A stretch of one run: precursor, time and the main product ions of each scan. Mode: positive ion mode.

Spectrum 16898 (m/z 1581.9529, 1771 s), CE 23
1080.2959 / 28
1077.2784 / 30
426.7072 / 25
366.9735 / 25
354.8563 / 26
225.8730 / 28
211.9028 / 25
202.0780 / 100
165.5241 / 22
164.5632 / 24

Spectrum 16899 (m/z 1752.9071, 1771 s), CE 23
1709.3119 / 34
323.7668 / 29
302.6629 / 31
265.1576 / 28
202.0780 / 100
185.8814 / 29
153.7477 / 31

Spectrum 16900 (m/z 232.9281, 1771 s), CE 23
202.0773 / 100
157.8055 / 17
145.8353 / 16
131.1266 / 16

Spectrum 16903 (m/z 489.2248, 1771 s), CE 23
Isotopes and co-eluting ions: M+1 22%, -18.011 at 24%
489.2247 / 100
202.0776 / 28
178.0983 / 10
113.9866 / 8
103.8605 / 7

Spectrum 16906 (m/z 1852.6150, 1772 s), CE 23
1657.4318 / 24
1394.1191 / 33
1232.1554 / 34
931.3874 / 22
895.0909 / 26
579.9489 / 23
531.5193 / 23
305.2737 / 26
284.5342 / 22
283.9105 / 22
281.0907 / 24
278.6207 / 22
276.1943 / 26
207.7935 / 22
202.0780 / 100
190.4457 / 26
188.9531 / 23
166.3339 / 24

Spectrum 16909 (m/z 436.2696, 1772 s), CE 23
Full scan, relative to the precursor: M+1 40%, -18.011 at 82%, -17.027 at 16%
421.8181 / 25
374.1935 / 26
256.9638 / 24
240.7845 / 32
202.0777 / 100
199.7683 / 28

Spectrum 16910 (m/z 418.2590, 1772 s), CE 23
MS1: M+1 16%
383.7493 / 26
350.8947 / 27
311.1940 / 22
202.0775 / 100
104.9616 / 26
84.9636 / 24
68.9945 / 21
53.9911 / 24

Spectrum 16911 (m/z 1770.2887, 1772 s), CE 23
1538.7938 / 32
1113.2190 / 30
963.6719 / 28
481.6310 / 31
223.0205 / 26
202.0778 / 100
165.0255 / 29
153.6343 / 26
152.3581 / 27
151.6223 / 29

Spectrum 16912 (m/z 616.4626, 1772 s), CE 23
294.9182 / 23
202.0780 / 100
180.3862 / 22
171.6870 / 26
111.6315 / 23
100.6084 / 29
90.0099 / 23
89.3684 / 26

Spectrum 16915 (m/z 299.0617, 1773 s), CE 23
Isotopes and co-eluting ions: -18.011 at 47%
299.0619 / 58
291.1593 / 23
202.0777 / 100
196.1113 / 24
120.8842 / 22
86.9628 / 23
62.0834 / 20

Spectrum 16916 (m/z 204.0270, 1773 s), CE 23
204.0274 / 100
202.0779 / 99
101.1168 / 18
54.9833 / 18

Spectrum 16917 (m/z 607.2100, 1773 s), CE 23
380.9359 / 23
371.0624 / 22
213.0558 / 26
202.0776 / 100
183.1611 / 22
98.1064 / 21

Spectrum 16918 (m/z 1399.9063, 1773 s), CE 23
920.7115 / 24
465.0696 / 28
366.7164 / 25
335.6617 / 21
202.0780 / 100
181.8272 / 22

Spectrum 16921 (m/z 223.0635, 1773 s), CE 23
223.0642 / 100
202.0778 / 72
102.9000 / 17
99.9671 / 21

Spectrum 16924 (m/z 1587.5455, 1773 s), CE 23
1490.6921 / 28
1275.5366 / 21
1028.3364 / 21
984.5469 / 24
497.0105 / 22
387.7153 / 23
202.0779 / 100
190.7624 / 21
157.2828 / 22

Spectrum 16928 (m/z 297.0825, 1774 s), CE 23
238.7759 / 17
202.0777 / 100
54.0100 / 16

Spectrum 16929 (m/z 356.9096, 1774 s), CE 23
230.1765 / 22
202.2497 / 20
202.0777 / 100
187.9050 / 23
92.9974 / 19
73.0468 / 36
73.0395 / 19
66.9674 / 24
64.0410 / 19

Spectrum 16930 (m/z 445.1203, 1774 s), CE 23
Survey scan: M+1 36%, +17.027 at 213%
359.0294 / 57
298.7580 / 26
285.0631 / 21
239.8598 / 22
202.0779 / 100
173.9641 / 21
165.9637 / 19
135.1770 / 23
102.8978 / 23
88.9781 / 21

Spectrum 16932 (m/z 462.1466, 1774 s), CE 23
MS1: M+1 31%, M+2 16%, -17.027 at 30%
256.8461 / 23
248.8683 / 22
241.8955 / 22
223.9252 / 20
202.0778 / 100

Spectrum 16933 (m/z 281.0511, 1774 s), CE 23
281.0511 / 39
244.8656 / 19
214.7659 / 22
202.0773 / 100
176.1536 / 26
141.1127 / 23
130.1721 / 24
123.8535 / 22

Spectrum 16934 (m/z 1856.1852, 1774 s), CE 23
1796.1285 / 44
515.3669 / 39
487.2742 / 36
279.4548 / 34
264.6111 / 32
229.4318 / 35
207.0617 / 40
203.0809 / 39
202.3171 / 33
202.0780 / 100

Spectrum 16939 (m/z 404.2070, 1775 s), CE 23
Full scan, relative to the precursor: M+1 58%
353.9464 / 29
341.2169 / 25
270.1575 / 23
202.0780 / 100
136.0785 / 25
125.9230 / 21

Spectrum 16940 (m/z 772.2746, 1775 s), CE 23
646.5952 / 17
465.9461 / 20
239.0965 / 21
202.0776 / 100
187.8307 / 18
154.9264 / 17
153.8584 / 17
89.0481 / 17
80.9480 / 27

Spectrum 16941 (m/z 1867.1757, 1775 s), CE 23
1491.4191 / 39
952.9673 / 35
396.9373 / 36
390.9342 / 33
288.0859 / 35
202.0779 / 100
193.9055 / 38
193.7776 / 36

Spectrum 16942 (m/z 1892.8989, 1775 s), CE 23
1123.5906 / 22
905.0930 / 29
541.2075 / 25
517.2362 / 26
417.4501 / 22
280.6855 / 25
202.0781 / 100
198.6877 / 22
186.9097 / 22
151.0970 / 22

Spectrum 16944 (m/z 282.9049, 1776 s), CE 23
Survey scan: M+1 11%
278.2592 / 22
203.0843 / 21
202.0781 / 100
192.8352 / 19
127.8345 / 19

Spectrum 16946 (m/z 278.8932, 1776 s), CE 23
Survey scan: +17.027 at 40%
239.1817 / 25
202.0777 / 100
124.0930 / 21
117.0412 / 24
107.0079 / 25
103.9243 / 24
59.9127 / 22

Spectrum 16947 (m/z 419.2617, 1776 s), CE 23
214.8403 / 33
205.0004 / 29
202.0777 / 100
188.0588 / 30
146.8727 / 33
122.0397 / 28
79.9393 / 25

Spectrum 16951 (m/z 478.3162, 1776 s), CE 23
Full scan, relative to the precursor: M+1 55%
333.3549 / 27
202.2153 / 36
202.0777 / 100
138.1746 / 25
126.8482 / 30
93.9336 / 27

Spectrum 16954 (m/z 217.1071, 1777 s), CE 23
217.1087 / 100
211.7787 / 22
203.0813 / 30
202.0780 / 92
179.1534 / 21

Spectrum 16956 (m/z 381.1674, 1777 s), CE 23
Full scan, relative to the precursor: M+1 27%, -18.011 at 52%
381.1673 / 100
294.0754 / 7
202.0780 / 30
155.8238 / 6
88.9783 / 8
67.0164 / 6
64.9286 / 7

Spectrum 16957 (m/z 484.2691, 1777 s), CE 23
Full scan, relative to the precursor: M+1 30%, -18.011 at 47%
426.9924 / 24
220.2396 / 24
202.0776 / 100
197.1453 / 20
135.0225 / 22
78.9526 / 22

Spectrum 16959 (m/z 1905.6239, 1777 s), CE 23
1326.5369 / 31
767.3708 / 26
754.4324 / 28
484.1371 / 27
245.7439 / 30
202.0783 / 100
195.1506 / 30
173.6625 / 25
152.9394 / 29

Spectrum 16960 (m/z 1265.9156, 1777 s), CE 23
616.7552 / 18
603.2679 / 20
393.0869 / 21
202.0780 / 100
144.8115 / 17

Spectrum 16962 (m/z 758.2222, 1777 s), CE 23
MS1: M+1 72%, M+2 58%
542.6814 / 4
503.1071 / 58
474.9995 / 5
450.3528 / 4
429.0886 / 56
415.0364 / 47
369.1230 / 6
359.0286 / 37
355.0703 / 36
341.0179 / 7
313.1137 / 5
299.0618 / 100
295.1035 / 4
281.0517 / 31
260.7633 / 5
239.0952 / 19
225.0434 / 13
221.0852 / 12
203.0816 / 5
202.0773 / 20
167.0557 / 10
166.0804 / 4
149.0449 / 7
105.1340 / 4
80.9480 / 7

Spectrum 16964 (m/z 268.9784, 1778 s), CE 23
202.0779 / 100
189.6318 / 22
126.6427 / 20
123.3373 / 25
122.1518 / 21
105.5346 / 20
90.1556 / 21
64.5873 / 24
53.0925 / 22

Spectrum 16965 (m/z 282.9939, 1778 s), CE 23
271.9028 / 22
254.1554 / 20
202.0784 / 100
198.0907 / 18
191.0056 / 18
184.0977 / 19
133.8655 / 21

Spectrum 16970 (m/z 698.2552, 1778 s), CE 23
507.1852 / 23
482.0505 / 24
369.1230 / 29
295.1026 / 63
239.0945 / 37
225.0437 / 22
203.0844 / 24
202.0772 / 100
189.8273 / 21
162.0052 / 21
140.1324 / 23

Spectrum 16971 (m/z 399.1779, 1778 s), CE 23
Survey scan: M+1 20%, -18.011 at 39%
399.1775 / 100
342.0597 / 3
328.8873 / 2
202.0776 / 10
139.1167 / 3

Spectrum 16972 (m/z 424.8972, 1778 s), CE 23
337.1103 / 18
334.8422 / 22
268.3324 / 20
202.0777 / 100
188.8795 / 25
184.8505 / 21
168.1202 / 21
119.1399 / 19
90.9923 / 21

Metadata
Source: Homo sapiens
Acquired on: Thermo Orbitrap Exploris 240
Preparation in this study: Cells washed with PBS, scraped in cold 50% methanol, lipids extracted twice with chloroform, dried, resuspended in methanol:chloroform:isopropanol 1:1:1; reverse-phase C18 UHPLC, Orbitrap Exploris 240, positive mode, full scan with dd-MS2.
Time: 24 hours post infection
Material: cultured fibroblast cells
Treatment: HCMV infection (TB40/E-GFP)
Strain: HFF-hTERT fibroblasts
Sample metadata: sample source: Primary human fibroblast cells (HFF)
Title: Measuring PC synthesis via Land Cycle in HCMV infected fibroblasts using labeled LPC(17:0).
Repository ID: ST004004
